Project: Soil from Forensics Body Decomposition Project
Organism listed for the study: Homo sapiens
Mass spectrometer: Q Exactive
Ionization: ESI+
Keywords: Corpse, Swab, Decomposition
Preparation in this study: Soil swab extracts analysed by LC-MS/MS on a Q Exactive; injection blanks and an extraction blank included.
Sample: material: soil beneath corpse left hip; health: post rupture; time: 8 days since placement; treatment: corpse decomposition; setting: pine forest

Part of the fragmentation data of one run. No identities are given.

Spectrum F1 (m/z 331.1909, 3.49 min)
| ProductMz | rel. int. (%) |
| :-: | :-: |
| 95.0872 | 19 |
| 107.0866 | 12 |
| 109.1028 | 19 |
| 121.1026 | 9 |
| 124.0881 | 10 |
| 145.0667 | 17 |
| 147.0816 | 12 |
| 149.0620 | 100 |
| 149.0977 | 9 |
| 163.0778 | 22 |
| 207.1274 | 17 |
| 267.1740 | 56 |
| 269.1938 | 15 |
| 285.1849 | 29 |
| 287.2036 | 9 |
| 313.1859 | 52 |
| 314.1871 | 14 |
| 315.1997 | 9 |

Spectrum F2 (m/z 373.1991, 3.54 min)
| ProductMz | rel. int. (%) |
| :-: | :-: |
| 86.0975 | 82 |
| 90.9778 | 43 |
| 137.0610 | 100 |
| 145.1028 | 60 |
| 198.1514 | 49 |
| 270.2776 | 44 |
| 355.1938 | 85 |

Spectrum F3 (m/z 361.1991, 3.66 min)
| ProductMz | rel. int. (%) |
| :-: | :-: |
| 81.0712 | 4 |
| 90.9776 | 4 |
| 93.0711 | 4 |
| 94.0455 | 4 |
| 95.0505 | 4 |
| 95.0865 | 7 |
| 97.0656 | 4 |
| 107.0867 | 6 |
| 109.0661 | 3 |
| 109.1023 | 6 |
| 133.1025 | 6 |
| 137.0609 | 5 |
| 149.0244 | 6 |
| 175.0989 | 4 |
| 291.2347 | 6 |
| 345.1732 | 5 |
| 356.8701 | 6 |
| 361.2038 | 100 |

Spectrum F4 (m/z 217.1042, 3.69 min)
| ProductMz | rel. int. (%) |
| :-: | :-: |
| 80.9490 | 2 |
| 81.0711 | 2 |
| 93.0710 | 1 |
| 105.0713 | 2 |
| 157.0281 | 6 |
| 159.0816 | 2 |
| 159.1183 | 2 |
| 172.1333 | 8 |
| 172.9529 | 10 |
| 173.1346 | 2 |
| 189.0935 | 6 |
| 190.9658 | 5 |
| 193.9499 | 1 |
| 194.9433 | 17 |
| 199.1502 | 1 |
| 201.1653 | 2 |
| 203.1444 | 2 |
| 217.1044 | 100 |

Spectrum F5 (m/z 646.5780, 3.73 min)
| ProductMz | rel. int. (%) |
| :-: | :-: |
| 79.7886 | 21 |
| 83.1886 | 20 |
| 125.3314 | 24 |
| 137.0607 | 84 |
| 140.0700 | 100 |
| 399.1032 | 25 |

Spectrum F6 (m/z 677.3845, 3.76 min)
| ProductMz | rel. int. (%) |
| :-: | :-: |
| 86.0980 | 1 |
| 97.0296 | 1 |
| 137.0607 | 1 |
| 140.0696 | 2 |
| 229.0029 | 1 |
| 405.2906 | 1 |
| 492.2818 | 1 |
| 604.1725 | 1 |
| 605.3710 | 3 |
| 633.3583 | 11 |
| 634.3604 | 6 |
| 649.4039 | 3 |
| 650.4034 | 1 |
| 659.3713 | 6 |
| 660.3838 | 2 |
| 677.3846 | 100 |

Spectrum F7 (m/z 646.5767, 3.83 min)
| ProductMz | rel. int. (%) |
| :-: | :-: |
| 80.9896 | 16 |
| 112.9995 | 17 |
| 137.0609 | 25 |
| 140.0701 | 100 |
| 310.3083 | 17 |

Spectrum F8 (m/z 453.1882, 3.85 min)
| ProductMz | rel. int. (%) |
| :-: | :-: |
| 140.0694 | 4 |
| 301.1450 | 3 |
| 327.2179 | 3 |
| 413.2663 | 64 |
| 414.2746 | 7 |
| 442.1217 | 2 |
| 453.1875 | 100 |

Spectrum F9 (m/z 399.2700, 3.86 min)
| ProductMz | rel. int. (%) |
| :-: | :-: |
| 81.0710 | 3 |
| 94.0702 | 2 |
| 101.0610 | 3 |
| 111.0453 | 4 |
| 121.1023 | 3 |
| 129.0556 | 5 |
| 137.0611 | 3 |
| 140.0694 | 3 |
| 147.0666 | 5 |
| 318.9888 | 2 |
| 348.7357 | 2 |
| 359.2225 | 4 |
| 399.2717 | 100 |

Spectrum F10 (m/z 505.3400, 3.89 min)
| ProductMz | rel. int. (%) |
| :-: | :-: |
| 81.0711 | 2 |
| 92.0177 | 2 |
| 137.0598 | 18 |
| 140.0689 | 5 |
| 165.0931 | 2 |
| 228.9001 | 2 |
| 270.3197 | 10 |
| 302.1871 | 2 |
| 320.8135 | 2 |
| 386.4152 | 2 |
| 438.9118 | 2 |
| 447.8778 | 2 |
| 505.3356 | 100 |

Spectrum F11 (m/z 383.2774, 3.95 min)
| ProductMz | rel. int. (%) |
| :-: | :-: |
| 81.0708 | 2 |
| 95.0865 | 2 |
| 99.0450 | 2 |
| 105.0710 | 2 |
| 109.1022 | 3 |
| 133.1026 | 2 |
| 137.0605 | 3 |
| 140.0700 | 3 |
| 147.1182 | 2 |
| 150.0492 | 2 |
| 151.1130 | 2 |
| 215.7904 | 2 |
| 285.1932 | 2 |
| 310.8813 | 2 |
| 331.1974 | 2 |
| 343.1910 | 2 |
| 349.2051 | 2 |
| 383.2774 | 100 |

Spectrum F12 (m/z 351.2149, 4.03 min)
| ProductMz | rel. int. (%) |
| :-: | :-: |
| 90.9782 | 11 |
| 93.0712 | 5 |
| 95.0864 | 8 |
| 119.0873 | 4 |
| 121.1025 | 4 |
| 124.0881 | 10 |
| 145.1027 | 4 |
| 147.0452 | 4 |
| 148.0885 | 6 |
| 230.1400 | 64 |
| 269.1920 | 4 |
| 271.2092 | 5 |
| 287.2064 | 14 |
| 293.1398 | 5 |
| 315.1988 | 5 |
| 321.0432 | 5 |
| 333.2105 | 10 |
| 351.2138 | 100 |

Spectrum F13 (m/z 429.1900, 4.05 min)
| ProductMz | rel. int. (%) |
| :-: | :-: |
| 119.0858 | 25 |
| 133.0649 | 100 |
| 134.0698 | 12 |
| 135.0818 | 4 |
| 209.1192 | 4 |
| 237.1160 | 9 |
| 389.2371 | 8 |
| 393.2359 | 4 |
| 411.2490 | 8 |

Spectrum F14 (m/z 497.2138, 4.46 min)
| ProductMz | rel. int. (%) |
| :-: | :-: |
| 81.0710 | 2 |
| 90.9782 | 3 |
| 107.0869 | 4 |
| 137.0605 | 3 |
| 140.0693 | 5 |
| 173.1352 | 2 |
| 349.2354 | 3 |
| 457.2917 | 10 |
| 483.6628 | 3 |
| 497.2133 | 100 |

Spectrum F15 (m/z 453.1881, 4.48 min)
| ProductMz | rel. int. (%) |
| :-: | :-: |
| 107.0867 | 1 |
| 109.1022 | 1 |
| 140.0697 | 2 |
| 145.1022 | 1 |
| 201.1657 | 1 |
| 281.1036 | 1 |
| 301.1442 | 1 |
| 319.1203 | 3 |
| 320.1208 | 1 |
| 413.2660 | 12 |
| 414.2781 | 2 |
| 453.1877 | 100 |

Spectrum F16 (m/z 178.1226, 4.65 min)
| ProductMz | rel. int. (%) |
| :-: | :-: |
| 88.0222 | 2 |
| 91.0557 | 12 |
| 95.0872 | 2 |
| 97.9929 | 3 |
| 116.0023 | 4 |
| 119.0509 | 45 |
| 120.0544 | 4 |
| 121.0664 | 2 |
| 128.9527 | 1 |
| 147.0441 | 5 |
| 155.9748 | 5 |
| 172.9549 | 2 |
| 178.1254 | 100 |

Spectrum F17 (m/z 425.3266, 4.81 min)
| ProductMz | rel. int. (%) |
| :-: | :-: |
| 95.0871 | 11 |
| 107.0872 | 8 |
| 109.1029 | 8 |
| 119.0873 | 7 |
| 121.1030 | 8 |
| 133.1031 | 7 |
| 135.1187 | 7 |
| 145.1032 | 6 |
| 147.1189 | 11 |
| 159.1195 | 6 |
| 173.1351 | 6 |
| 175.1509 | 6 |
| 187.1512 | 12 |
| 189.1669 | 5 |
| 201.1672 | 17 |
| 203.1828 | 14 |
| 205.1621 | 10 |
| 425.3233 | 100 |

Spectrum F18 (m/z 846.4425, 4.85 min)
| ProductMz | rel. int. (%) |
| :-: | :-: |
| 107.0870 | 6 |
| 119.0857 | 100 |
| 120.0889 | 9 |
| 129.0547 | 4 |
| 135.0804 | 29 |
| 281.1379 | 5 |
| 415.2108 | 18 |
| 416.2148 | 5 |
| 437.1926 | 3 |

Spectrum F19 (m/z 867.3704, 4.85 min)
| ProductMz | rel. int. (%) |
| :-: | :-: |
| 137.0614 | 4 |
| 311.2629 | 6 |
| 437.1927 | 26 |
| 438.1963 | 6 |
| 453.1065 | 5 |
| 453.1665 | 100 |
| 454.1692 | 28 |
| 455.1770 | 6 |

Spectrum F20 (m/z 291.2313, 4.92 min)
| ProductMz | rel. int. (%) |
| :-: | :-: |
| 81.0705 | 37 |
| 83.0861 | 20 |
| 93.0702 | 29 |
| 95.0860 | 53 |
| 97.1016 | 26 |
| 107.0858 | 40 |
| 109.1014 | 39 |
| 121.1014 | 49 |
| 123.1169 | 22 |
| 131.0856 | 21 |
| 135.1169 | 73 |
| 149.1325 | 100 |
| 163.1479 | 20 |
| 209.1566 | 42 |
| 221.1535 | 34 |
| 247.1689 | 23 |
| 274.0851 | 35 |
| 275.1107 | 39 |

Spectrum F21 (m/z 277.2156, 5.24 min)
| ProductMz | rel. int. (%) |
| :-: | :-: |
| 79.0548 | 45 |
| 81.0704 | 100 |
| 93.0703 | 100 |
| 95.0860 | 96 |
| 99.0808 | 33 |
| 107.0858 | 77 |
| 109.0650 | 30 |
| 109.1015 | 47 |
| 119.0856 | 36 |
| 121.1013 | 98 |
| 123.0806 | 46 |
| 133.1012 | 30 |
| 135.1168 | 93 |
| 149.0233 | 39 |
| 149.1324 | 40 |
| 179.1429 | 75 |
| 219.1741 | 29 |
| 231.1743 | 55 |

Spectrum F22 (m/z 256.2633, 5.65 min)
| ProductMz | rel. int. (%) |
| :-: | :-: |
| 81.0706 | 9 |
| 83.0862 | 12 |
| 85.1018 | 8 |
| 88.0762 | 100 |
| 95.0859 | 13 |
| 97.1017 | 9 |
| 102.0917 | 64 |
| 109.1027 | 7 |
| 116.1073 | 21 |
| 123.1183 | 7 |
| 130.1245 | 7 |
| 144.1747 | 93 |
| 145.1784 | 9 |
| 173.1349 | 15 |
| 174.1386 | 8 |

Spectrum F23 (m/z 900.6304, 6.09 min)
| ProductMz | rel. int. (%) |
| :-: | :-: |
| 91.0586 | 11 |
| 95.0861 | 12 |
| 147.1197 | 20 |
| 213.0096 | 14 |
| 214.9859 | 20 |
| 229.0014 | 58 |
| 247.0117 | 14 |
| 254.9627 | 17 |
| 255.0022 | 9 |
| 267.0942 | 11 |
| 281.1052 | 13 |
| 283.0901 | 10 |
| 297.0994 | 11 |
| 325.0770 | 13 |
| 433.2980 | 100 |
| 434.2997 | 39 |
| 509.3101 | 9 |
| 579.3787 | 12 |

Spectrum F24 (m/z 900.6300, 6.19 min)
| ProductMz | rel. int. (%) |
| :-: | :-: |
| 91.0582 | 11 |
| 147.1197 | 27 |
| 197.0145 | 10 |
| 213.0098 | 16 |
| 214.9857 | 23 |
| 229.0013 | 60 |
| 240.9829 | 11 |
| 247.0116 | 14 |
| 254.9621 | 14 |
| 255.0001 | 11 |
| 267.0897 | 15 |
| 281.1107 | 11 |
| 283.0895 | 9 |
| 325.0773 | 17 |
| 409.1702 | 14 |
| 433.2981 | 100 |
| 434.3010 | 36 |
| 579.3732 | 16 |

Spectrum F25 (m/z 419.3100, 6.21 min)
| ProductMz | rel. int. (%) |
| :-: | :-: |
| 81.0713 | 12 |
| 83.0866 | 4 |
| 85.1017 | 27 |
| 95.0869 | 11 |
| 107.0867 | 4 |
| 109.1025 | 5 |
| 121.1025 | 3 |
| 147.1180 | 3 |
| 149.0232 | 100 |
| 150.0287 | 10 |
| 159.1182 | 4 |
| 171.1378 | 29 |

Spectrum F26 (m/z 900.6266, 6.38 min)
| ProductMz | rel. int. (%) |
| :-: | :-: |
| 91.0578 | 10 |
| 147.1198 | 19 |
| 213.0061 | 13 |
| 214.9853 | 15 |
| 229.0011 | 45 |
| 240.9871 | 8 |
| 247.0159 | 14 |
| 254.9625 | 15 |
| 254.9991 | 10 |
| 267.0904 | 12 |
| 281.1050 | 12 |
| 325.0767 | 14 |
| 339.0986 | 9 |
| 409.1709 | 8 |
| 433.2978 | 100 |
| 434.3002 | 36 |
| 509.2969 | 10 |
| 579.3722 | 14 |

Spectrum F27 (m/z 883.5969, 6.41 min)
| ProductMz | rel. int. (%) |
| :-: | :-: |
| 91.0580 | 14 |
| 147.1198 | 26 |
| 197.0117 | 13 |
| 213.0064 | 20 |
| 214.9856 | 27 |
| 229.0012 | 73 |
| 233.0002 | 12 |
| 240.9830 | 16 |
| 247.0159 | 21 |
| 254.9620 | 27 |
| 267.0898 | 16 |
| 268.9829 | 12 |
| 281.1100 | 16 |
| 325.0771 | 16 |
| 409.1700 | 14 |
| 433.2980 | 100 |
| 434.2996 | 34 |
| 579.3751 | 13 |

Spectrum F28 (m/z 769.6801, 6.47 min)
| ProductMz | rel. int. (%) |
| :-: | :-: |
| 81.0709 | 4 |
| 95.0869 | 12 |
| 107.0867 | 5 |
| 197.0113 | 19 |
| 198.9935 | 12 |
| 213.0063 | 38 |
| 214.9889 | 45 |
| 215.9882 | 4 |
| 229.0012 | 100 |
| 230.0049 | 21 |
| 230.9831 | 7 |
| 231.0012 | 4 |
| 232.9965 | 24 |
| 247.0119 | 32 |
| 248.9935 | 4 |
| 281.1093 | 4 |
| 447.3538 | 4 |
| 769.6761 | 48 |

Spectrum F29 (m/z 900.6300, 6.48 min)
| ProductMz | rel. int. (%) |
| :-: | :-: |
| 91.0579 | 14 |
| 147.1198 | 22 |
| 197.0112 | 9 |
| 213.0062 | 17 |
| 214.9855 | 15 |
| 229.0012 | 57 |
| 240.9830 | 9 |
| 247.0115 | 15 |
| 254.9666 | 15 |
| 254.9991 | 10 |
| 267.0894 | 12 |
| 281.1048 | 12 |
| 325.0771 | 13 |
| 409.1709 | 9 |
| 433.2978 | 100 |
| 434.2999 | 35 |
| 509.2970 | 11 |
| 579.3759 | 13 |

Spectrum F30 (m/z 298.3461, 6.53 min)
| ProductMz | rel. int. (%) |
| :-: | :-: |
| 81.0712 | 9 |
| 87.0454 | 20 |
| 89.0612 | 25 |
| 95.0870 | 18 |
| 107.0871 | 7 |
| 121.1024 | 8 |
| 131.0868 | 8 |
| 133.0879 | 19 |
| 145.1031 | 27 |
| 155.0872 | 9 |
| 159.1187 | 7 |
| 171.1190 | 8 |
| 186.2216 | 100 |
| 187.2267 | 9 |
| 197.1351 | 9 |
| 211.1515 | 20 |
| 253.1952 | 61 |
| 254.2004 | 8 |

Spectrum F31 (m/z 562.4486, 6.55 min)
| ProductMz | rel. int. (%) |
| :-: | :-: |
| 83.0866 | 4 |
| 85.1025 | 15 |
| 95.0870 | 5 |
| 97.1015 | 12 |
| 105.0008 | 100 |
| 111.1184 | 8 |
| 123.0127 | 7 |
| 130.1598 | 4 |
| 291.2028 | 6 |
| 345.2088 | 10 |
| 531.4153 | 5 |

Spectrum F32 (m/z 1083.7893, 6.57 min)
| ProductMz | rel. int. (%) |
| :-: | :-: |
| 263.2028 | 3 |
| 313.1459 | 4 |
| 313.1805 | 78 |
| 314.1834 | 11 |
| 553.3065 | 4 |
| 553.3893 | 100 |
| 554.3928 | 35 |
| 555.3912 | 4 |

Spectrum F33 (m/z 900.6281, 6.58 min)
| ProductMz | rel. int. (%) |
| :-: | :-: |
| 91.0580 | 11 |
| 147.1199 | 18 |
| 213.0096 | 15 |
| 214.9891 | 18 |
| 229.0013 | 52 |
| 240.9831 | 9 |
| 247.0160 | 15 |
| 254.9624 | 14 |
| 267.0894 | 9 |
| 281.1056 | 12 |
| 283.0895 | 12 |
| 297.1002 | 9 |
| 325.0828 | 14 |
| 409.1714 | 9 |
| 433.2983 | 100 |
| 434.2998 | 37 |
| 435.2973 | 10 |
| 579.3739 | 11 |

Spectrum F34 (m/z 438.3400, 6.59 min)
| ProductMz | rel. int. (%) |
| :-: | :-: |
| 81.0711 | 6 |
| 83.0867 | 6 |
| 85.1026 | 19 |
| 89.0602 | 100 |
| 90.0642 | 3 |
| 95.0867 | 10 |
| 97.1028 | 13 |
| 98.9853 | 3 |
| 109.1024 | 6 |
| 133.0860 | 57 |
| 151.0983 | 4 |
| 177.1142 | 11 |
| 239.1487 | 30 |
| 393.3214 | 35 |
| 394.3296 | 10 |
| 423.4226 | 4 |

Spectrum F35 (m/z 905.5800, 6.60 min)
| ProductMz | rel. int. (%) |
| :-: | :-: |
| 75.0177 | 2 |
| 76.0832 | 2 |
| 91.0582 | 2 |
| 95.0864 | 3 |
| 97.0964 | 2 |
| 109.1019 | 2 |
| 161.1345 | 2 |
| 227.0413 | 2 |
| 229.0036 | 3 |
| 328.8874 | 2 |
| 525.9074 | 2 |
| 601.4885 | 3 |
| 905.5812 | 100 |

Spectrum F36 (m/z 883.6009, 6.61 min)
| ProductMz | rel. int. (%) |
| :-: | :-: |
| 91.0589 | 13 |
| 147.1200 | 20 |
| 213.0070 | 19 |
| 214.9890 | 23 |
| 229.0013 | 67 |
| 240.9875 | 13 |
| 247.0115 | 19 |
| 254.9669 | 29 |
| 254.9993 | 14 |
| 267.0901 | 16 |
| 268.9826 | 12 |
| 281.1055 | 15 |
| 283.0847 | 12 |
| 325.0775 | 17 |
| 409.1783 | 11 |
| 433.2987 | 100 |
| 434.3003 | 39 |
| 579.3760 | 13 |

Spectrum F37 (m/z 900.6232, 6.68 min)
| ProductMz | rel. int. (%) |
| :-: | :-: |
| 91.0589 | 11 |
| 147.1216 | 17 |
| 213.0070 | 13 |
| 214.9865 | 18 |
| 229.0014 | 48 |
| 230.0048 | 11 |
| 240.9877 | 10 |
| 247.0158 | 13 |
| 254.9629 | 18 |
| 255.0035 | 9 |
| 267.0941 | 13 |
| 281.1064 | 13 |
| 325.0837 | 12 |
| 339.0983 | 8 |
| 409.1783 | 10 |
| 433.2982 | 100 |
| 434.3009 | 40 |
| 579.3765 | 13 |

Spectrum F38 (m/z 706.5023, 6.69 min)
| ProductMz | rel. int. (%) |
| :-: | :-: |
| 81.0708 | 7 |
| 169.0488 | 8 |
| 200.2388 | 10 |
| 255.2338 | 7 |
| 327.0816 | 7 |
| 383.1476 | 32 |
| 439.2050 | 58 |
| 440.2115 | 11 |
| 495.2648 | 100 |
| 496.2705 | 44 |
| 551.3284 | 57 |
| 552.3416 | 12 |
| 607.3903 | 50 |
| 608.4056 | 26 |
| 663.4528 | 38 |
| 664.4697 | 23 |
| 685.8063 | 6 |

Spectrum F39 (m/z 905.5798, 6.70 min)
| ProductMz | rel. int. (%) |
| :-: | :-: |
| 80.0335 | 1 |
| 227.9501 | 1 |
| 229.0039 | 1 |
| 244.9852 | 1 |
| 289.3091 | 1 |
| 310.1117 | 1 |
| 343.3826 | 1 |
| 439.7950 | 1 |
| 692.3741 | 1 |
| 905.5807 | 100 |

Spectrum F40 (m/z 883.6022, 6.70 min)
| ProductMz | rel. int. (%) |
| :-: | :-: |
| 91.0588 | 17 |
| 147.1201 | 21 |
| 213.0099 | 14 |
| 214.9886 | 19 |
| 229.0013 | 69 |
| 240.9872 | 15 |
| 247.0152 | 16 |
| 254.9667 | 17 |
| 255.0022 | 15 |
| 267.0937 | 11 |
| 325.0818 | 16 |
| 339.0985 | 11 |
| 409.1788 | 12 |
| 433.2978 | 100 |
| 434.3014 | 38 |
| 435.3069 | 11 |
| 509.3045 | 13 |
| 579.3831 | 11 |

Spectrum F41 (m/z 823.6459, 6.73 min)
| ProductMz | rel. int. (%) |
| :-: | :-: |
| 99.4164 | 2 |
| 112.4581 | 2 |
| 129.0552 | 2 |
| 153.5277 | 2 |
| 211.4830 | 2 |
| 255.2344 | 4 |
| 823.6454 | 100 |

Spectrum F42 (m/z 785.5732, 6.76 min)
| ProductMz | rel. int. (%) |
| :-: | :-: |
| 83.9474 | 1 |
| 197.0141 | 3 |
| 199.1593 | 2 |
| 213.0085 | 5 |
| 214.9882 | 2 |
| 229.0051 | 19 |
| 230.0045 | 3 |
| 247.0134 | 3 |
| 248.0155 | 2 |
| 449.2976 | 2 |
| 449.4427 | 2 |
| 580.8583 | 2 |
| 785.5748 | 100 |

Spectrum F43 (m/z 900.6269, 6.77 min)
| ProductMz | rel. int. (%) |
| :-: | :-: |
| 147.1200 | 18 |
| 213.0065 | 16 |
| 214.9891 | 20 |
| 229.0014 | 54 |
| 232.9996 | 11 |
| 240.9867 | 9 |
| 247.0158 | 13 |
| 254.9622 | 15 |
| 255.0028 | 12 |
| 267.0951 | 9 |
| 281.1100 | 13 |
| 283.0898 | 12 |
| 297.1057 | 9 |
| 325.0835 | 12 |
| 433.2983 | 100 |
| 434.2998 | 34 |
| 579.3873 | 14 |
| 580.3885 | 9 |

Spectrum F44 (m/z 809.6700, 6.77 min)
| ProductMz | rel. int. (%) |
| :-: | :-: |
| 75.8937 | 1 |
| 79.8851 | 1 |
| 97.0655 | 2 |
| 187.1513 | 2 |
| 214.9867 | 2 |
| 229.0050 | 3 |
| 247.0537 | 2 |
| 258.0215 | 2 |
| 539.0630 | 2 |
| 651.4921 | 2 |
| 769.6851 | 3 |
| 809.6660 | 100 |

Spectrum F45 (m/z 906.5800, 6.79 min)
| ProductMz | rel. int. (%) |
| :-: | :-: |
| 160.8794 | 1 |
| 229.0038 | 1 |
| 369.7861 | 1 |
| 404.7299 | 1 |
| 409.6886 | 1 |
| 415.4308 | 1 |
| 433.3040 | 2 |
| 601.4934 | 3 |
| 906.5828 | 100 |

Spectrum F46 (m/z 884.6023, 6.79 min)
| ProductMz | rel. int. (%) |
| :-: | :-: |
| 147.1218 | 37 |
| 197.0143 | 12 |
| 213.0096 | 24 |
| 214.9888 | 25 |
| 229.0019 | 68 |
| 230.0040 | 12 |
| 240.9858 | 12 |
| 247.0143 | 11 |
| 254.9668 | 28 |
| 255.0031 | 23 |
| 281.1082 | 13 |
| 307.2167 | 11 |
| 325.0811 | 11 |
| 326.0819 | 12 |
| 433.2973 | 100 |
| 434.3003 | 54 |
| 435.3001 | 40 |
| 579.3778 | 11 |

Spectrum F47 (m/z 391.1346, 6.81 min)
| ProductMz | rel. int. (%) |
| :-: | :-: |
| 149.0233 | 64 |
| 150.0266 | 6 |
| 167.0361 | 6 |
| 200.2375 | 10 |
| 331.1226 | 13 |
| 345.0920 | 5 |
| 345.1320 | 100 |
| 346.1347 | 22 |
| 347.1179 | 8 |
| 363.1429 | 13 |
| 364.1540 | 5 |
| 391.1366 | 20 |

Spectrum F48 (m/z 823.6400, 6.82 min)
| ProductMz | rel. int. (%) |
| :-: | :-: |
| 192.1691 | 2 |
| 194.7818 | 2 |
| 200.2234 | 2 |
| 200.2404 | 10 |
| 395.1869 | 3 |
| 738.4407 | 2 |
| 823.6459 | 100 |

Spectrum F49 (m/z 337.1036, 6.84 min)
| ProductMz | rel. int. (%) |
| :-: | :-: |
| 83.0869 | 5 |
| 85.1024 | 6 |
| 89.0611 | 15 |
| 95.0868 | 3 |
| 97.1027 | 4 |
| 109.1029 | 3 |
| 133.0874 | 4 |
| 151.0989 | 12 |
| 184.8912 | 6 |
| 185.8949 | 2 |
| 203.0676 | 3 |
| 291.1604 | 5 |
| 291.2571 | 4 |
| 293.1399 | 10 |
| 337.1037 | 100 |

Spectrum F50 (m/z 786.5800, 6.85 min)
| ProductMz | rel. int. (%) |
| :-: | :-: |
| 95.0872 | 2 |
| 124.0881 | 2 |
| 154.0045 | 2 |
| 208.8641 | 3 |
| 213.0091 | 4 |
| 229.0016 | 17 |
| 247.0149 | 4 |
| 280.0563 | 2 |
| 428.2887 | 3 |
| 786.5770 | 100 |

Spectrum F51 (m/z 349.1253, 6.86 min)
| ProductMz | rel. int. (%) |
| :-: | :-: |
| 85.1024 | 3 |
| 89.0612 | 9 |
| 133.0871 | 1 |
| 151.0965 | 8 |
| 151.9587 | 1 |
| 173.0686 | 12 |
| 179.0939 | 3 |
| 281.1775 | 1 |
| 304.2646 | 3 |
| 305.2727 | 4 |
| 349.1271 | 100 |

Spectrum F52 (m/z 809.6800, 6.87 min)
| ProductMz | rel. int. (%) |
| :-: | :-: |
| 200.2393 | 87 |
| 474.8194 | 80 |
| 505.0386 | 93 |
| 506.9574 | 100 |

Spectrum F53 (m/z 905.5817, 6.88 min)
| ProductMz | rel. int. (%) |
| :-: | :-: |
| 90.8772 | 1 |
| 96.9560 | 1 |
| 253.8845 | 1 |
| 436.8824 | 1 |
| 588.6876 | 1 |
| 739.6828 | 1 |
| 892.0943 | 1 |
| 905.5809 | 100 |

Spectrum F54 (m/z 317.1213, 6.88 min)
| ProductMz | rel. int. (%) |
| :-: | :-: |
| 80.9484 | 17 |
| 81.0709 | 1 |
| 82.9455 | 8 |
| 87.0868 | 1 |
| 90.9781 | 4 |
| 95.0862 | 1 |
| 95.9772 | 1 |
| 107.9681 | 1 |
| 113.0611 | 1 |
| 135.9276 | 1 |
| 141.1855 | 1 |
| 153.9383 | 1 |
| 181.9518 | 1 |
| 190.9070 | 1 |
| 253.8667 | 4 |
| 271.8771 | 3 |
| 317.1203 | 100 |

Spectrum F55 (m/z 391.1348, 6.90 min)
| ProductMz | rel. int. (%) |
| :-: | :-: |
| 149.0233 | 66 |
| 150.0287 | 6 |
| 167.0360 | 7 |
| 200.2374 | 12 |
| 255.0595 | 3 |
| 331.1165 | 18 |
| 345.0927 | 4 |
| 345.1321 | 100 |
| 346.1350 | 25 |
| 347.1176 | 7 |
| 363.1424 | 20 |
| 364.1526 | 4 |
| 391.1364 | 20 |

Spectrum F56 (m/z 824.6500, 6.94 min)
| ProductMz | rel. int. (%) |
| :-: | :-: |
| 180.9352 | 4 |
| 200.2395 | 6 |
| 604.4663 | 4 |
| 824.6484 | 100 |

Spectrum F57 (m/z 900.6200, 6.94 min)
| ProductMz | rel. int. (%) |
| :-: | :-: |
| 91.0587 | 9 |
| 147.1202 | 17 |
| 213.0097 | 13 |
| 214.9859 | 18 |
| 229.0053 | 47 |
| 232.9981 | 8 |
| 240.9874 | 10 |
| 247.0162 | 12 |
| 254.9671 | 15 |
| 255.0036 | 9 |
| 267.0937 | 10 |
| 281.1099 | 15 |
| 297.1040 | 8 |
| 325.0828 | 14 |
| 339.0991 | 9 |
| 433.2987 | 100 |
| 434.3014 | 47 |
| 493.2695 | 8 |

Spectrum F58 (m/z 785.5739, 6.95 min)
| ProductMz | rel. int. (%) |
| :-: | :-: |
| 101.0607 | 3 |
| 124.0884 | 5 |
| 153.1438 | 2 |
| 213.0092 | 11 |
| 214.9872 | 5 |
| 229.0018 | 23 |
| 230.0047 | 4 |
| 247.0148 | 6 |
| 684.2936 | 3 |
| 785.5754 | 100 |

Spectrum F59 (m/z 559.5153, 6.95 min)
| ProductMz | rel. int. (%) |
| :-: | :-: |
| 95.0502 | 2 |
| 101.0725 | 1 |
| 127.0225 | 2 |
| 128.9240 | 2 |
| 164.8344 | 1 |
| 171.9853 | 1 |
| 188.9802 | 1 |
| 204.9569 | 4 |
| 222.9648 | 26 |
| 223.9706 | 2 |
| 260.2172 | 1 |
| 279.0270 | 32 |
| 280.0338 | 4 |
| 281.0277 | 4 |
| 294.2386 | 1 |
| 335.0955 | 5 |
| 402.4702 | 1 |
| 559.5175 | 100 |

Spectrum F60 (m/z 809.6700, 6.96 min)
| ProductMz | rel. int. (%) |
| :-: | :-: |
| 75.0863 | 2 |
| 167.9239 | 2 |
| 201.0867 | 2 |
| 752.3636 | 2 |
| 809.6666 | 100 |

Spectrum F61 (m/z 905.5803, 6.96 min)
| ProductMz | rel. int. (%) |
| :-: | :-: |
| 96.9668 | 1 |
| 200.2386 | 1 |
| 262.3227 | 1 |
| 436.5186 | 1 |
| 494.3919 | 1 |
| 542.6078 | 1 |
| 633.6672 | 1 |
| 905.5807 | 100 |

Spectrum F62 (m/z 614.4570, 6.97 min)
| ProductMz | rel. int. (%) |
| :-: | :-: |
| 85.1023 | 5 |
| 89.0603 | 25 |
| 90.9779 | 6 |
| 117.0574 | 3 |
| 133.0876 | 12 |
| 158.9659 | 4 |
| 200.2400 | 12 |
| 226.9549 | 3 |
| 270.3155 | 100 |
| 271.3222 | 12 |
| 343.2278 | 5 |
| 614.4537 | 5 |

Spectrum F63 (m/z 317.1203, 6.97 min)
| ProductMz | rel. int. (%) |
| :-: | :-: |
| 80.9484 | 20 |
| 82.9456 | 8 |
| 89.0608 | 1 |
| 90.9772 | 5 |
| 107.9680 | 1 |
| 113.0611 | 1 |
| 148.9371 | 1 |
| 153.9384 | 1 |
| 175.1482 | 1 |
| 181.9512 | 1 |
| 182.8952 | 1 |
| 198.7749 | 1 |
| 245.2692 | 1 |
| 253.8670 | 3 |
| 255.2015 | 1 |
| 268.0462 | 1 |
| 271.8773 | 3 |
| 317.1204 | 100 |

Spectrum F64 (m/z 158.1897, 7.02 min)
| ProductMz | rel. int. (%) |
| :-: | :-: |
| 88.1126 | 1 |
| 90.9771 | 34 |
| 102.1282 | 1 |
| 114.1280 | 1 |
| 116.1439 | 1 |
| 128.1435 | 2 |
| 135.9816 | 2 |
| 158.1903 | 100 |

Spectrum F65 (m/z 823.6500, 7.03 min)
| ProductMz | rel. int. (%) |
| :-: | :-: |
| 122.0680 | 2 |
| 178.9040 | 2 |
| 327.3210 | 2 |
| 372.9597 | 2 |
| 507.9933 | 2 |
| 514.1060 | 2 |
| 823.6448 | 100 |

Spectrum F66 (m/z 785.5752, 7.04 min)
| ProductMz | rel. int. (%) |
| :-: | :-: |
| 90.9775 | 4 |
| 114.0541 | 2 |
| 130.1611 | 3 |
| 170.1943 | 2 |
| 197.0136 | 2 |
| 200.2403 | 58 |
| 201.2430 | 4 |
| 213.0085 | 3 |
| 217.2620 | 2 |
| 229.0013 | 24 |
| 247.0141 | 6 |
| 254.0155 | 2 |
| 280.2472 | 2 |
| 289.8187 | 2 |
| 289.8600 | 2 |
| 427.3708 | 2 |
| 653.6844 | 3 |
| 785.5739 | 100 |

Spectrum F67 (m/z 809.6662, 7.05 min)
| ProductMz | rel. int. (%) |
| :-: | :-: |
| 129.3749 | 2 |
| 143.7863 | 2 |
| 229.0043 | 4 |
| 364.4203 | 3 |
| 809.6668 | 100 |

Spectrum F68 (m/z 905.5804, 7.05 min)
| ProductMz | rel. int. (%) |
| :-: | :-: |
| 120.8531 | 1 |
| 168.0624 | 1 |
| 200.0019 | 1 |
| 276.2147 | 1 |
| 296.3688 | 1 |
| 378.3324 | 1 |
| 604.4608 | 1 |
| 606.9974 | 1 |
| 905.5804 | 100 |

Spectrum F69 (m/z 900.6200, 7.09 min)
| ProductMz | rel. int. (%) |
| :-: | :-: |
| 91.0588 | 12 |
| 147.1219 | 22 |
| 213.0067 | 19 |
| 214.9891 | 18 |
| 229.0010 | 63 |
| 232.9995 | 12 |
| 247.0163 | 13 |
| 254.9667 | 14 |
| 255.0035 | 12 |
| 267.0941 | 13 |
| 281.1099 | 16 |
| 283.0894 | 12 |
| 325.0774 | 21 |
| 409.1781 | 13 |
| 433.2980 | 100 |
| 434.2999 | 42 |
| 435.3076 | 12 |
| 509.3037 | 12 |

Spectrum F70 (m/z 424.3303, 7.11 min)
| ProductMz | rel. int. (%) |
| :-: | :-: |
| 76.9599 | 4 |
| 81.0714 | 5 |
| 85.1027 | 26 |
| 89.0603 | 100 |
| 90.9782 | 19 |
| 118.8485 | 5 |
| 133.0876 | 45 |
| 184.8945 | 4 |
| 215.7869 | 4 |
| 239.1494 | 33 |
| 273.2407 | 4 |
| 288.1601 | 5 |
| 330.0927 | 5 |
| 379.3060 | 46 |
| 380.3143 | 10 |

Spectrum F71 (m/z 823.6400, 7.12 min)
| ProductMz | rel. int. (%) |
| :-: | :-: |
| 90.9778 | 2 |
| 101.0728 | 2 |
| 130.1604 | 2 |
| 823.6450 | 100 |

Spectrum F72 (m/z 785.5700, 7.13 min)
| ProductMz | rel. int. (%) |
| :-: | :-: |
| 208.9942 | 2 |
| 213.0092 | 8 |
| 215.0066 | 2 |
| 229.0012 | 16 |
| 230.0049 | 3 |
| 247.0152 | 3 |
| 432.0776 | 2 |
| 528.9374 | 2 |
| 726.0213 | 2 |
| 785.5751 | 100 |

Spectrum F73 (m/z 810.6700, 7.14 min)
| ProductMz | rel. int. (%) |
| :-: | :-: |
| 109.1032 | 3 |
| 138.8822 | 3 |
| 200.2395 | 3 |
| 214.9895 | 3 |
| 229.0041 | 6 |
| 350.1898 | 3 |
| 778.3650 | 4 |
| 810.6689 | 100 |

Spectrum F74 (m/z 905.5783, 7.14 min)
| ProductMz | rel. int. (%) |
| :-: | :-: |
| 90.9780 | 1 |
| 118.8521 | 1 |
| 158.9660 | 1 |
| 198.9715 | 1 |
| 200.2395 | 1 |
| 229.0047 | 1 |
| 263.1280 | 1 |
| 433.3081 | 1 |
| 732.8325 | 1 |
| 905.5809 | 100 |
